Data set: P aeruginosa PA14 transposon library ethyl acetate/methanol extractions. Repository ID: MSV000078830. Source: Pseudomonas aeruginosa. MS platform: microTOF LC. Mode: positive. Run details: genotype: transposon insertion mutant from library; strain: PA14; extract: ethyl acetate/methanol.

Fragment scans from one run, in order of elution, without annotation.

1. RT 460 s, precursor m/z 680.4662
```text
147.1168|8;
363.1666|10;
383.1361|38;
384.1411|9;
419.2203|5;
439.2013|71;
440.2049|16;
495.2649|100;
496.2752|20;
497.2627|6;
514.2967|6;
531.7895|8;
551.3296|54;
552.3417|32;
555.9740|5;
607.3930|55;
608.3964|34;
609.3929|7;
610.4138|5;
663.4532|34;
677.0615|6;
677.4462|6
```

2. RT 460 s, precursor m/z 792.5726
```text
127.0837|6;
129.1017|100;
130.1019|6;
130.1600|74;
131.1613|15;
133.0735|5;
191.1042|3;
334.2136|4;
386.1495|4;
537.3751|6;
607.4363|5;
685.4448|14;
686.4697|4;
753.4318|2;
789.4648|4
```

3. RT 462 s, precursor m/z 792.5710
```text
129.1009|93;
130.1044|15;
130.1589|100;
131.1145|4;
131.1621|10;
253.1063|4;
334.2328|5;
459.2993|4;
495.2483|4;
497.2789|4;
532.8900|6;
673.4474|4;
686.4482|10;
789.4791|5
```

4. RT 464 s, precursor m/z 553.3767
```text
219.1776|2;
263.1939|17;
264.1968|3;
284.2595|3;
298.3518|3;
301.2275|2;
312.1667|4;
312.8376|2;
313.1776|100;
314.1826|39;
315.1679|9;
407.3861|3;
549.3912|3;
550.6223|21;
551.3572|3;
551.6269|8
```

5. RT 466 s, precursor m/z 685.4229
```text
120.9641|1;
147.0845|1;
154.1003|1;
199.1060|1;
279.1026|1;
328.0628|1;
343.3141|1;
384.1226|1;
440.1974|2;
441.2009|1;
496.2535|1;
497.2737|3;
515.2173|1;
551.3342|1;
552.3307|2;
553.3475|1;
607.7562|1;
608.3634|1;
609.3865|2;
638.1243|1;
666.4479|1;
685.4299|100
```

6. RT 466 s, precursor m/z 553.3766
```text
263.1856|6;
287.8056|6;
298.3434|4;
312.1662|5;
313.1770|100;
314.1707|4;
315.1690|4;
327.9128|4;
344.0231|5;
479.2487|5;
511.3903|4;
542.1829|4;
550.6266|20;
551.6389|11;
553.3828|12
```

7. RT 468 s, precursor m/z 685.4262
```text
137.0417|1;
158.9638|1;
161.1329|1;
275.1007|1;
288.1933|1;
362.1291|1;
410.2828|1;
439.1789|1;
441.2168|1;
495.2635|1;
496.2577|1;
497.2516|1;
527.6880|1;
553.3502|1;
554.3976|1;
607.3754|1;
608.3781|2;
610.4308|1;
631.1994|1;
666.4777|1;
683.4429|1;
685.4310|100
```

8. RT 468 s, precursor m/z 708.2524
```text
280.1134|4;
299.0232|4;
317.0315|10;
319.0275|4;
333.0482|5;
335.0514|5;
383.0764|4;
433.1163|14;
445.0357|4;
463.0450|5;
495.2506|5;
611.1704|5;
635.1771|4;
651.1990|15;
653.1926|7;
667.2333|100;
668.2288|25;
669.2303|39;
670.2295|14;
671.2179|4;
685.2403|5;
687.2483|7
```

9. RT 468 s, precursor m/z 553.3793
```text
175.9499|10;
263.1871|22;
286.1626|7;
313.1746|100;
313.9775|9;
314.1751|36;
315.1828|9;
332.1721|8;
334.1617|9;
550.6167|52;
551.3458|7;
551.6251|30;
553.3712|15
```

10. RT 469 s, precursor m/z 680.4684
```text
85.9993|10;
122.1017|8;
134.9974|9;
309.1197|7;
353.3164|7;
383.1525|10;
439.1964|38;
441.1982|6;
450.5525|8;
464.1290|9;
495.2589|62;
496.2671|46;
551.3229|100;
552.3265|34;
558.5382|10;
592.8849|8;
607.3800|69;
608.3807|36;
648.3534|7;
663.4456|24;
664.4570|14;
665.4641|8
```

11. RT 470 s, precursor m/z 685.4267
```text
172.0907|1;
209.0202|1;
215.1185|1;
383.1360|1;
439.1975|1;
440.1936|2;
496.2564|2;
497.2823|1;
525.2900|1;
537.3561|1;
542.8483|2;
552.3217|1;
553.3610|1;
608.3743|1;
609.4281|1;
610.4246|1;
641.9914|1;
664.4560|1;
685.4326|100
```

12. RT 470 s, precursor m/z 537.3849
```text
90.9752|5;
257.1252|4;
321.1364|4;
369.1378|4;
493.3501|5;
495.3427|4;
534.3381|4;
537.3889|100
```

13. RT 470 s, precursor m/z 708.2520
```text
299.0305|8;
315.0770|6;
317.0147|8;
333.0616|14;
334.0714|6;
335.0601|8;
433.1264|9;
435.1153|14;
439.1927|9;
495.2535|8;
497.2597|6;
551.3067|7;
607.3817|12;
611.1589|10;
651.1970|19;
652.1891|9;
667.2294|100;
668.2307|34;
669.2380|53;
670.2181|17;
671.2373|9;
705.4877|6
```

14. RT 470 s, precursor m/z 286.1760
```text
146.0574|13;
147.0683|10;
158.0572|8;
159.0647|9;
173.0788|9;
174.0498|14;
175.0615|23;
186.0510|35;
187.0522|9;
188.0736|7;
189.0802|7;
200.0686|6;
201.0797|12;
202.0842|22;
210.0905|7;
238.1802|6;
240.1418|6;
273.1381|8;
284.1542|10;
286.1775|100
```

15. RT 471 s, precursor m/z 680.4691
```text
307.1128|9;
325.1008|11;
328.0728|11;
331.1626|8;
383.1471|20;
385.1675|11;
419.2795|9;
420.2328|8;
439.1994|40;
440.1120|8;
440.1982|19;
495.2598|100;
496.2681|21;
497.2740|10;
551.3215|64;
552.3242|23;
553.3305|12;
607.3892|86;
608.3895|25;
663.4772|20;
665.4750|10;
677.3945|19
```

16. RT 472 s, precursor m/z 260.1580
```text
144.0404|10;
147.0661|11;
148.0691|12;
159.0630|10;
172.0678|9;
175.0609|100;
176.0635|9;
177.0533|9;
186.0534|23;
188.0900|12;
258.1480|11
```

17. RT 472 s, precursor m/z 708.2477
```text
317.0356|22;
320.0449|11;
333.0317|17;
361.0675|12;
383.0891|15;
384.0974|12;
385.0725|19;
401.1089|11;
417.1049|19;
433.1245|17;
495.2735|14;
551.3282|21;
605.2433|12;
606.7714|11;
607.3904|16;
651.2012|21;
652.2177|17;
667.2387|100;
668.2358|81;
669.2385|33;
670.2412|31;
685.2448|12
```

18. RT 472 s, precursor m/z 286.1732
```text
104.0546|7;
133.0474|5;
146.0593|11;
147.0679|13;
148.0691|5;
159.0464|9;
164.0857|8;
175.0631|28;
176.0666|8;
177.0702|9;
186.0528|38;
187.0546|14;
188.0745|8;
215.0932|6;
256.1584|5;
270.1161|7;
286.1760|100
```

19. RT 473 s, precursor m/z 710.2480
```text
249.1273|6;
299.0282|6;
333.0576|17;
383.0906|15;
400.1393|7;
419.0891|6;
433.1270|24;
435.1287|6;
607.3900|6;
608.4078|6;
613.1690|7;
651.1990|15;
652.2385|7;
653.2003|8;
654.2097|8;
663.4550|13;
667.2307|100;
668.2399|30;
669.2399|43;
670.2444|24;
685.2550|6;
687.2454|10
```

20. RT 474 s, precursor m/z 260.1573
```text
118.0670|17;
146.0601|23;
147.0710|38;
159.0634|19;
174.0477|20;
175.0630|100;
177.0797|15;
188.0724|23;
190.0929|17;
198.0847|21;
258.1457|24
```

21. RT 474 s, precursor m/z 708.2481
```text
51.8956|10;
111.0411|10;
286.1682|12;
360.0528|13;
383.0939|17;
399.0800|11;
417.1263|14;
433.1346|22;
439.2088|17;
495.2647|16;
503.2996|12;
551.3260|11;
651.2239|14;
652.2092|13;
653.2175|20;
663.4449|12;
667.2348|100;
668.2479|32;
669.2375|67;
670.2520|12;
687.2358|11;
708.2578|15
```

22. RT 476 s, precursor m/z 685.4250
```text
225.0600|38;
297.2938|30;
421.4426|34;
439.1865|34;
440.1979|28;
441.2193|30;
496.2759|42;
497.2699|100;
552.3511|22;
553.3506|67;
554.3228|39;
609.3998|22;
610.4058|55;
641.4689|48
```

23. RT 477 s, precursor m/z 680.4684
```text
257.9273|12;
328.0780|10;
363.1793|13;
371.1426|11;
383.1468|23;
439.2112|62;
440.1972|27;
495.2652|79;
496.2824|29;
527.2726|10;
551.3366|56;
552.3375|25;
553.3478|15;
607.3951|100;
608.3990|27;
609.3984|12;
651.4684|12;
663.4550|42;
664.4421|11;
677.4406|21;
678.4614|10;
678.6557|11
```

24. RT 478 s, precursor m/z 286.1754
```text
146.0620|15;
147.0737|9;
148.0692|7;
168.0781|7;
171.0578|5;
172.1015|8;
173.0728|5;
174.0638|5;
175.0627|24;
176.0710|6;
186.0551|100;
187.0503|5;
188.0675|30;
201.0735|11;
202.0893|14;
212.9454|3;
216.1340|10;
226.1031|5;
270.1792|5;
272.0895|6;
284.3153|5
```

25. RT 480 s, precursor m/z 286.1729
```text
132.0387|8;
146.0611|20;
147.0674|21;
148.0692|6;
158.0593|6;
159.0640|7;
161.0464|8;
174.0539|22;
175.0620|60;
176.0683|7;
183.0747|9;
184.0670|8;
186.0544|100;
187.0502|8;
188.0704|34;
199.0628|6;
200.0573|7;
201.0643|7;
216.0936|7;
226.1221|5;
268.9651|5;
284.3215|7
```

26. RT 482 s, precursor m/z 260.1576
```text
104.0481|13;
132.0825|8;
144.0480|11;
146.0593|11;
147.0663|10;
158.0592|8;
161.0543|9;
162.0752|11;
167.0300|7;
175.0635|100;
176.0668|17;
186.0534|26;
188.0767|25;
189.0788|20;
202.0778|11;
258.1533|30;
258.3053|10
```

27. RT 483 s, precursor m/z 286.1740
```text
82.9485|7;
142.0583|8;
147.0698|14;
159.0625|12;
160.0690|8;
162.0480|3;
174.0636|7;
175.0649|67;
185.0809|9;
186.0554|100;
187.0505|16;
188.0725|41;
189.0826|6;
192.0744|5;
198.0898|10;
200.0952|6;
202.0868|8;
212.0658|6;
230.1269|6;
240.1351|9;
240.2339|6;
284.3462|6
```

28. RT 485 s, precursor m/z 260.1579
```text
119.0719|4;
130.0675|2;
146.0583|3;
147.0672|10;
159.0641|3;
174.0539|2;
175.0626|39;
176.0632|7;
177.0690|4;
186.0479|4;
187.0969|3;
188.0672|15;
200.1058|4;
202.0854|2;
258.1465|5;
260.1604|100
```

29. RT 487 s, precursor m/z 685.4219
```text
226.9451|6;
240.1035|8;
311.2882|6;
373.2289|6;
496.2534|11;
497.2762|7;
537.3845|5;
553.2964|5;
608.3847|5;
609.3913|6;
615.4772|4;
617.4928|5;
683.4271|4;
685.4278|100
```

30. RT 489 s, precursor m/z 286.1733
```text
115.0525|6;
146.0608|30;
147.0693|14;
159.0868|7;
160.0772|8;
161.0383|7;
172.0751|18;
174.0553|7;
175.0613|100;
186.0526|47;
187.0569|10;
188.0681|16;
189.0760|16;
198.0934|7;
200.0714|7;
201.0734|6;
214.0873|14;
230.1272|7;
238.1344|7;
247.1796|8;
271.1860|6;
284.3316|6
```

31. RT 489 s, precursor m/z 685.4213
```text
168.0698|80;
215.1215|100;
311.0101|97;
475.3121|87;
496.2769|60;
529.2639|63;
577.9191|77;
615.4922|93;
616.4999|73;
617.4859|63
```

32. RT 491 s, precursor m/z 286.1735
```text
130.0689|8;
134.0609|7;
146.0544|28;
147.0679|15;
159.0659|16;
160.0937|10;
162.0595|7;
172.0736|11;
174.0557|19;
175.0638|100;
176.0672|8;
183.0703|11;
186.0546|96;
187.0609|13;
188.0675|23;
190.0926|7;
198.0933|12;
200.0719|27;
202.0841|9;
214.0855|8;
240.1260|9;
272.1637|7
```

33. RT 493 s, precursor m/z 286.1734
```text
79.0540|12;
146.0660|26;
147.0628|9;
158.0854|20;
158.9825|13;
159.0629|11;
170.0591|10;
174.0495|21;
175.0628|84;
176.0663|15;
184.0768|9;
186.0583|100;
187.0665|15;
188.0720|15;
189.0830|17;
198.0956|10;
200.0717|28;
202.0935|15;
212.0941|10;
214.0946|9;
240.2344|12;
284.3288|15
```

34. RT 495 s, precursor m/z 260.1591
```text
93.0332|3;
104.0547|5;
119.0728|4;
120.0485|2;
132.0753|3;
144.0863|3;
146.0592|6;
147.0655|4;
148.0691|6;
159.0682|6;
160.0690|3;
172.0763|3;
175.0617|58;
176.0631|7;
186.0653|5;
188.0710|8;
190.0920|3;
200.1042|3;
202.0779|3;
214.1222|3;
232.8230|3;
260.1619|100
```

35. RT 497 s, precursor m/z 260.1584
```text
104.0475|2;
130.0703|2;
133.0505|2;
146.0589|8;
147.0651|11;
148.0682|4;
158.0583|2;
159.0683|3;
160.0681|3;
161.0453|2;
170.0827|2;
175.0603|35;
176.0635|9;
186.0555|9;
187.0623|2;
188.0726|6;
189.0672|3;
200.0665|2;
201.1083|2;
202.0833|4;
258.1438|7;
260.1624|100
```

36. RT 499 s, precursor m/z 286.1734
```text
130.0607|5;
146.0578|22;
147.0700|8;
158.0507|6;
159.0662|7;
162.0503|5;
171.0737|5;
173.0637|5;
174.0562|29;
174.8965|5;
175.0597|70;
176.0702|18;
186.0516|100;
187.0596|24;
188.0662|46;
189.0810|15;
200.0702|18;
201.0726|5;
202.0845|15;
215.1206|5;
229.0927|5;
284.2173|5
```

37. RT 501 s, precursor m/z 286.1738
```text
146.0599|34;
147.0663|19;
158.0683|6;
159.0600|10;
172.0813|6;
174.0602|11;
175.0624|100;
176.0674|19;
183.1449|5;
184.0760|13;
186.0565|92;
187.0580|23;
188.0709|40;
189.0752|7;
190.0814|6;
196.0806|7;
198.0940|11;
200.0717|12;
214.0957|5;
228.1313|5;
269.1132|7;
284.3276|8
```

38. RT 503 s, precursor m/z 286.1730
```text
130.0621|6;
133.0596|8;
146.0578|21;
147.0659|19;
157.0842|8;
159.0696|8;
170.0516|8;
171.0172|6;
174.0555|12;
175.0626|73;
176.0672|12;
183.0732|6;
184.0780|6;
186.0553|100;
186.1504|6;
187.0560|13;
188.0724|25;
189.0779|8;
197.0816|7;
201.0823|18;
202.0853|8;
230.1093|6
```

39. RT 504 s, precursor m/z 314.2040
```text
146.0640|48;
154.0710|59;
160.0701|43;
175.0542|57;
186.0461|89;
188.0599|59;
196.0806|66;
199.0731|57;
200.0726|100;
238.1555|57;
312.2181|36
```

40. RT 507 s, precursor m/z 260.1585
```text
104.0478|6;
106.0731|6;
118.0660|6;
119.0655|9;
130.0681|8;
134.0969|6;
146.0584|34;
147.0659|16;
158.0507|6;
159.0637|21;
170.0915|6;
174.0514|8;
175.0615|100;
176.0618|20;
186.0551|29;
188.0683|54;
189.0725|12;
200.0652|11;
201.1178|5;
202.0862|5;
225.1256|7;
258.1469|5
```

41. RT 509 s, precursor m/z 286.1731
```text
118.0659|7;
121.0488|6;
146.0614|24;
147.0672|18;
162.0502|15;
168.0773|6;
174.0524|6;
175.0617|82;
176.0701|12;
184.0757|6;
185.0838|7;
186.0528|100;
188.0694|41;
189.0706|14;
198.0739|8;
200.0729|14;
202.0861|6;
203.0931|8;
210.8785|6;
213.8882|8;
215.8878|6;
230.8906|6
```

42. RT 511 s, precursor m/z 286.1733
```text
146.0614|26;
147.0723|11;
159.0651|13;
162.0502|9;
174.0617|7;
175.0609|78;
176.0664|7;
184.0843|6;
185.0802|5;
186.0543|100;
187.0542|6;
188.0690|21;
189.1257|7;
198.1008|8;
200.1085|8;
201.0724|12;
202.0852|21;
230.1163|8;
284.2923|5
```

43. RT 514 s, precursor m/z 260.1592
```text
121.0350|7;
130.0682|6;
133.0436|5;
143.0702|7;
146.0592|20;
147.0677|21;
160.0686|6;
175.0651|59;
176.0674|21;
186.0564|11;
187.0542|6;
188.0581|5;
258.1409|12;
260.1619|100
```

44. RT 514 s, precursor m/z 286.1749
```text
104.0479|25;
118.0661|14;
146.0503|21;
159.0622|21;
162.0557|28;
166.9885|19;
174.0043|19;
175.0615|99;
176.0620|21;
180.0852|20;
183.0656|21;
184.0760|16;
185.0892|16;
186.0547|100;
187.0630|22;
188.0725|30;
212.1024|32;
212.8737|15;
240.1642|16;
240.9947|23;
255.9641|22;
284.3416|16
```

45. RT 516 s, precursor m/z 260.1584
```text
120.0486|22;
130.0613|21;
147.0808|14;
159.0627|15;
175.0591|100;
176.0625|50;
186.0572|36;
188.0669|44;
198.9370|17;
200.0805|14;
219.9538|16;
258.1520|57
```
